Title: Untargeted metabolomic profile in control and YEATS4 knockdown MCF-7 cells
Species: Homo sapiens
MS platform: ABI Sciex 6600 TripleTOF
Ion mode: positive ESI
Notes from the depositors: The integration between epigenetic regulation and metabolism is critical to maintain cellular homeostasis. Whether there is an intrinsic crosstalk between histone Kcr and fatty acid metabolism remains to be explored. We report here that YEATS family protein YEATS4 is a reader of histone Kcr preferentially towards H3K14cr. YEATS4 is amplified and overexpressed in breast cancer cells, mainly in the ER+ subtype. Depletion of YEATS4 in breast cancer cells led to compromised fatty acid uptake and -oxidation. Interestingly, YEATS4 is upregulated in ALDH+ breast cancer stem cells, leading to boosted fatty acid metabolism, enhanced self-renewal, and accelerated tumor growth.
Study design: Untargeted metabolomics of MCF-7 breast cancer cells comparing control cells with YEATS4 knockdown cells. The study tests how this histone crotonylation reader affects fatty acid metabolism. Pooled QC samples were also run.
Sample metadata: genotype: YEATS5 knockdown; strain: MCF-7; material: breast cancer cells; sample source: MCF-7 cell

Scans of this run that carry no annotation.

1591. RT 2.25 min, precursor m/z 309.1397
59.0524:12 74.0098:12 87.0247:12 91.0545:60 100.0460:24 102.0421:12 110.0688:24 115.0229:24 128.0576:100 136.0820:24 146.0658:24 174.0643:78 263.1303:24 264.0750:24

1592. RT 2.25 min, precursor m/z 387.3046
67.0542:100 79.0574:100 81.0693:50 93.0704:50 94.9029:50 105.0711:100 119.0916:50 121.1154:50 133.1065:50 136.0099:50 145.1179:50 159.1266:50 183.0970:50 185.0954:50

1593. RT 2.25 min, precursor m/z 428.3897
59.9021:5 60.0796:11 62.9240:11 85.0291:54 95.0865:11 97.0646:11 145.0704:5 209.0044:5 210.1845:5 267.2843:5 298.9542:5 309.2915:16 369.3116:22 428.3916:100

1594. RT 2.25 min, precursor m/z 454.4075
60.0817:4 71.0833:4 77.9045:4 85.0304:61 85.8839:4 89.0607:4 136.0623:8 137.1316:4 144.1072:8 177.0717:4 223.2124:4 395.3392:8 428.3828:13 454.4133:100

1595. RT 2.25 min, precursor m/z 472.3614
60.0817:50 79.0574:25 85.0343:75 87.0955:25 91.0545:25 95.0920:50 135.1198:25 136.0427:25 149.1065:25 157.0733:25 165.0885:25 180.8203:25 277.8196:50 454.4043:100

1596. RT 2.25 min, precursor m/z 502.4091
46.9347:13 60.0817:13 67.0577:7 81.0744:13 85.0304:100 95.0892:13 109.1008:13 121.1092:13 136.0689:20 144.1089:13 161.1362:13 252.1297:13 313.2885:13 472.3705:13

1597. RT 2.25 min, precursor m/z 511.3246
45.0231:3 57.0342:3 67.0542:3 85.0356:6 98.9847:6 109.1008:6 121.1077:6 137.1382:6 149.1374:6 223.1515:6 265.2593:6 321.3016:6 339.3016:100 502.4129:16

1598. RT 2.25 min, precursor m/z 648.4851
50.0354:3 60.0817:3 76.0366:3 85.0861:3 94.9016:3 106.9943:3 112.9508:3 116.9618:3 124.9972:3 184.0796:100 339.3016:16 507.4562:7 511.4943:7 648.4844:33

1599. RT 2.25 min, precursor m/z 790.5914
75.9851:5 115.0998:5 184.0834:100 185.0820:5 200.1007:5 238.2345:5 250.9929:10 476.3343:10 623.8394:10 648.4987:15 649.5585:36 754.5845:20 756.5817:20 772.6075:46

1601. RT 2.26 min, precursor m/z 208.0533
56.0525:34 59.0546:17 61.0090:85 70.9909:17 81.0592:34 82.0682:17 86.0077:17 104.0751:17 105.0048:17 114.0423:51 123.0751:34 178.1280:51 192.1439:68 193.1524:100

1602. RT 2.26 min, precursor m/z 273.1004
44.0506:3 56.0483:6 75.0301:3 76.0304:3 93.0731:3 94.0778:3 103.0583:9 105.0567:3 107.0554:3 120.0860:100 124.0907:3 126.0222:3 135.0381:3 208.1824:6

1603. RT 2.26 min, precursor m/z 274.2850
41.0388:7 43.0591:7 44.0496:7 57.0682:10 58.0673:7 88.0793:13 102.0946:7 106.0906:7 120.0875:10 121.0953:7 123.0315:7 212.2433:100 256.2704:10 274.2867:50

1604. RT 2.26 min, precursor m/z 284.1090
45.0212:3 49.9589:3 57.0363:3 70.0621:3 71.0880:3 73.0278:3 109.1081:3 136.0689:100 137.0559:6 148.0683:6 210.0786:6 211.0820:9 266.3064:6 274.2774:9

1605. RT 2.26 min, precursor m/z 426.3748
43.0185:5 44.0478:5 46.9924:5 57.0692:5 60.0817:10 85.0317:100 101.0635:10 111.1241:5 114.0543:5 136.0591:10 144.1072:10 241.1566:10 367.3076:10 426.3723:82

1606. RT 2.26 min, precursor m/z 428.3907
57.8993:5 60.0839:14 71.0845:5 85.0317:100 97.1047:5 109.1081:5 111.0589:5 144.1072:9 265.2662:9 267.2774:14 309.3014:14 369.3197:14 426.3781:24 428.3886:85

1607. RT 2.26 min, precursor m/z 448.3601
60.0817:13 81.0782:7 85.0304:100 95.0892:20 107.0874:7 119.0901:7 120.0136:7 121.1061:13 133.1130:7 147.1241:7 149.0275:7 175.0967:7 177.1708:7 428.4061:20

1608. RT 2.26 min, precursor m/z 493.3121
81.0719:8 95.0865:8 97.1047:16 98.9917:8 107.0946:8 109.1081:16 116.0562:8 155.0123:40 247.2508:16 265.2593:24 329.1634:16 339.3068:100 448.3580:16 475.3043:24

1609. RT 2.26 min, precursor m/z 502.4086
60.0828:4 67.0600:4 69.0716:4 81.0731:4 85.0317:20 91.0559:5 93.0731:4 95.0878:7 109.0993:4 119.0840:4 121.1061:5 133.1065:4 136.0656:7 502.4129:100

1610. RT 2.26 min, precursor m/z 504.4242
60.0806:14 67.0565:4 79.0561:7 81.0782:7 85.0304:14 91.0304:4 95.0878:7 97.1061:4 109.1037:7 121.1061:11 135.1263:7 313.2885:7 502.4066:31 504.4278:100

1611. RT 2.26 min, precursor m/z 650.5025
86.0990:2 184.0815:100 504.4183:3 650.4972:24

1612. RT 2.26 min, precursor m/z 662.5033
59.0502:2 184.0815:28 211.2208:2 280.2799:2 519.4552:2 521.4783:100 644.4359:2 650.5044:8 662.4988:4

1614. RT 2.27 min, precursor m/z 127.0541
43.0231:43 47.0377:43 55.0083:43 56.0514:43 57.0183:43 67.0335:50 68.0255:50 81.0453:50 82.0313:50 84.0470:50 101.9144:50 109.0465:50 110.0261:100 127.0529:50

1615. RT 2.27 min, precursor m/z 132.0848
41.0415:53 42.0333:35 42.9292:18 43.0536:35 44.0506:100 50.0036:18 53.0406:18 56.0514:35 62.9318:88 72.0451:35 77.0374:88 86.1003:35 115.0591:35 117.0606:35

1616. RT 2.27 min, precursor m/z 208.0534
41.0370:4 43.0296:4 56.0504:22 58.9973:22 61.0134:100 80.0514:9 86.0090:9 86.9906:9 88.0253:9 114.0423:22 120.0460:9 123.0720:13 192.1478:22 193.1524:83

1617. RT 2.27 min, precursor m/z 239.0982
45.0326:33 56.0598:33 58.9984:33 61.0123:33 69.0389:33 74.0244:33 77.0065:33 87.0483:33 89.0408:67 90.9004:33 98.9805:100 104.0923:33 137.0740:67 208.1844:100

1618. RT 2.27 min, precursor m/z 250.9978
43.0563:7 57.0342:14 59.0502:28 59.8989:7 68.0522:7 74.9316:7 81.0377:7 83.9170:7 84.9902:7 91.8973:14 110.0733:21 137.0691:21 196.9759:21 223.9836:100

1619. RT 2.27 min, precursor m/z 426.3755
60.0828:9 81.0693:2 85.0291:100 87.0417:2 88.0503:2 97.1116:4 144.1072:9 247.2531:4 265.2593:4 297.2242:4 311.2273:4 334.9948:4 367.2888:11 426.3752:83

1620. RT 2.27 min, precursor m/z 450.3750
60.0817:10 81.0706:10 85.0330:100 95.0906:10 97.9694:10 109.1111:10 110.0585:10 113.1002:10 119.0732:10 137.1316:10 144.1055:10 277.8758:20 415.0583:20 426.3723:76

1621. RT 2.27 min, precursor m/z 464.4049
46.0655:13 71.0738:6 85.0265:6 86.1016:13 96.1115:6 125.0066:6 136.0705:6 141.0431:6 161.0327:6 168.1378:6 176.1080:6 184.0758:32 343.0292:19 464.4048:100

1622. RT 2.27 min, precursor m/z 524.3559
70.8891:6 83.0054:6 90.8950:6 124.9972:6 127.1622:6 160.2045:6 184.0777:100 204.7756:6 242.9144:6 299.0465:6 411.3788:17 423.2585:12 464.4199:12 489.0831:12

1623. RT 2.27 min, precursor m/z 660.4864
48.0065:10 67.0876:10 86.1029:10 87.0562:29 97.9221:10 101.0409:10 111.1167:10 137.1135:10 148.0341:10 184.0834:72 382.2819:29 467.3684:19 519.4648:100 524.4511:19

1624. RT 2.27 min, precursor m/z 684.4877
52.0727:10 73.0458:10 120.9438:10 184.0891:21 221.0884:31 281.0569:31 295.1151:21 341.0305:31 355.0885:66 429.1161:100 519.4584:31 543.4644:21 660.4566:21 684.4870:56

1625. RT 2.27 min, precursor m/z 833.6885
118.9690:3 122.9816:3 184.0796:100 185.0801:7 206.8442:3 219.0307:3 221.0821:3 281.0616:3 312.1527:3 321.2210:3 355.0938:3 362.8314:3 374.3032:3 684.4870:7

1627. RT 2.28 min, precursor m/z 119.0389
41.0424:50 42.0360:43 42.9346:43 59.0523:100 60.0490:100 62.9317:50 65.0134:50 67.0150:50 77.0484:50 78.0123:50 91.0490:50 92.0252:100 94.1090:50 106.1469:50

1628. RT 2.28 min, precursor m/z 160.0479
56.0566:33 61.0100:33 68.0486:67 69.0376:33 72.0235:33 76.0536:33 77.0447:33 80.0173:33 84.0804:33 85.0121:33 91.0598:67 100.0810:33 106.0702:100 131.0728:100

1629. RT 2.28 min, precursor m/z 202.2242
41.0397:33 43.0572:100 44.0496:33 57.0723:67 58.0672:33 62.0629:67 63.0176:33 67.0426:33 69.0353:33 71.0512:33 80.0525:33 86.0597:67 156.0443:67 156.1813:67

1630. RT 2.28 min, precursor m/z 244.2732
43.0544:14 55.0541:14 57.0713:20 62.0618:27 69.0726:14 71.0915:14 72.0820:14 74.0279:14 81.0730:14 83.0885:14 93.0784:14 95.0904:14 103.0567:20 130.0707:100

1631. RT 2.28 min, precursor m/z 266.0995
43.0185:2 45.0344:2 73.0301:4 119.0393:2 136.0654:100 176.0424:2 266.0973:6

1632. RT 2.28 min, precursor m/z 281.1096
88.0344:5 100.0262:5 101.0280:10 120.0843:10 136.0654:100 148.0647:21 149.0290:5 150.0309:10 151.0327:12 173.8638:5 178.0845:5 196.9737:5 222.1132:5 236.0828:17

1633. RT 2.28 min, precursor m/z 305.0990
57.0702:11 69.0715:11 101.0238:11 136.0703:21 148.0578:11 149.0290:21 150.0757:11 159.0377:100 161.1074:11 173.0698:11 206.9571:11 213.2372:11 236.0742:11 254.1507:11

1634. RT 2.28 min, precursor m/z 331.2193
81.0755:9 86.0076:7 95.0863:7 97.0132:24 98.9832:11 132.0157:13 137.0459:10 173.1400:17 210.1944:100 225.1332:14 251.1551:28 268.1853:79 286.1948:34 314.1967:18

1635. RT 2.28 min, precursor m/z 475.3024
43.9871:20 69.0516:20 127.1050:20 137.0014:40 155.0155:60 163.1528:40 210.1924:80 211.0510:40 240.1816:40 268.1807:100 285.2137:40 286.1948:60 339.3037:40 362.1352:40

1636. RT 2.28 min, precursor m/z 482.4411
60.0816:14 85.0290:38 87.0482:5 141.1447:5 149.1303:5 158.1705:5 177.1219:5 186.9986:5 221.1988:5 238.0996:5 241.1366:5 310.3250:14 423.3706:14 482.4415:100

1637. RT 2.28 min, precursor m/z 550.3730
100.1091:2 121.0812:2 133.0885:4 139.1151:2 147.0523:4 156.0619:2 177.1163:4 184.0793:100 210.9836:6 295.1171:4 361.2799:4 458.2222:6 482.4384:8 494.2428:6

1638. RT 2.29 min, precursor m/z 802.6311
86.0975:9 89.0619:9 171.1064:9 184.0793:78 185.0856:9 211.9708:9 224.0338:9 266.9233:9 291.1685:9 340.9729:9 375.2603:9 550.6589:17 784.6139:43 802.6316:100

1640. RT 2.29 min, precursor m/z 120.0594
43.0194:33 45.0344:33 56.0534:100 57.0341:33 59.0696:33 60.0424:67 65.0462:67 66.0338:33 74.0654:67 77.0397:100 78.0223:33 79.0560:33 91.0557:33 103.0538:67

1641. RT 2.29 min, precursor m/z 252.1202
73.0313:2 99.0475:4 117.0589:3 136.0654:100

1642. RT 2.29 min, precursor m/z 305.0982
73.0313:3 99.0461:5 117.0574:4 119.0409:3 136.0671:100 159.0307:30 169.0810:3 196.0713:3

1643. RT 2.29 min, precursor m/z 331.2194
76.0218:6 93.0730:6 95.0863:8 97.0132:14 98.9874:14 109.1036:6 210.1944:100 225.1374:9 234.1907:9 251.1529:29 268.1807:60 286.1924:21 314.1842:13 331.2213:9

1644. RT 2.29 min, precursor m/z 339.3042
55.0562:23 57.0352:19 67.0553:30 69.0715:100 71.0867:26 81.0717:46 83.0872:63 93.0716:15 95.0877:73 97.1046:36 135.1228:19 210.1944:21 268.1853:20 339.3011:19

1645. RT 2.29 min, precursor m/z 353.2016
55.0573:31 57.0373:16 69.0761:16 78.9848:16 81.0717:16 83.0911:16 85.1028:16 93.0649:16 95.0932:16 97.1018:16 113.0179:16 149.1389:31 153.1367:31 275.2274:100

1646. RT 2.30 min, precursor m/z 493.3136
43.0360:7 57.0702:7 69.0750:7 79.0573:7 81.0692:7 83.0872:15 95.0877:15 109.1036:22 155.0155:22 247.2571:15 265.2635:22 284.1088:15 339.2986:100 475.3127:22

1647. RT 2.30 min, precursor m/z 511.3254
57.0702:3 81.0730:5 83.0872:3 89.0646:3 93.0744:3 95.0918:3 98.9902:3 121.1029:5 155.0120:5 173.0217:7 265.2681:5 338.2509:5 339.3037:100 340.3011:5

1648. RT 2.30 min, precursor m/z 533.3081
143.0209:2 177.0003:2 195.0101:100 247.2505:2 269.0490:2 339.3011:35 361.3012:2 367.8918:2 533.3027:19

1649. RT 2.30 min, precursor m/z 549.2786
81.0717:21 95.0836:10 97.0977:10 136.9373:10 184.0793:21 195.0101:52 210.9816:100 339.3141:41 361.2906:21 457.2150:89 475.2331:21 493.2435:31 533.2994:52 549.2845:95

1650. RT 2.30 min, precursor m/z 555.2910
79.9972:25 143.0864:25 175.1857:25 195.0042:50 198.9926:75 208.0949:25 209.1342:25 216.9927:50 223.0693:25 229.0277:25 239.0200:25 414.2736:100 463.2388:50 549.2648:50

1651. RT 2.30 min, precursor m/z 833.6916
96.1031:5 107.9557:5 177.9289:5 184.0793:100 185.0703:5 189.2326:5 194.9061:5 243.8920:5 274.0350:10 299.1093:5 325.9657:5 355.0933:5 555.2790:20 833.6835:70

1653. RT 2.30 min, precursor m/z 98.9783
40.9695:13 42.0351:15 43.0203:31 44.0169:13 52.0220:13 54.0370:46 55.0197:46 55.9840:13 56.9630:15 62.9640:15 71.0630:99 71.9520:15 81.0452:100 82.0312:62

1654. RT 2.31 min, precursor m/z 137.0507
42.0251:8 44.0225:8 53.9988:16 55.0333:24 67.0311:24 82.0439:41 92.0279:16 93.0283:16 94.0681:75 110.0363:92 119.0378:100 120.0396:80 121.0797:16 137.0475:82

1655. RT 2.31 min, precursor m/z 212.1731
43.0175:25 44.0151:25 45.0344:75 56.9673:25 57.0713:50 70.0631:25 77.0410:50 81.0502:50 82.0503:50 94.0695:100 103.9589:50 119.0623:75 137.0525:50 195.0985:50
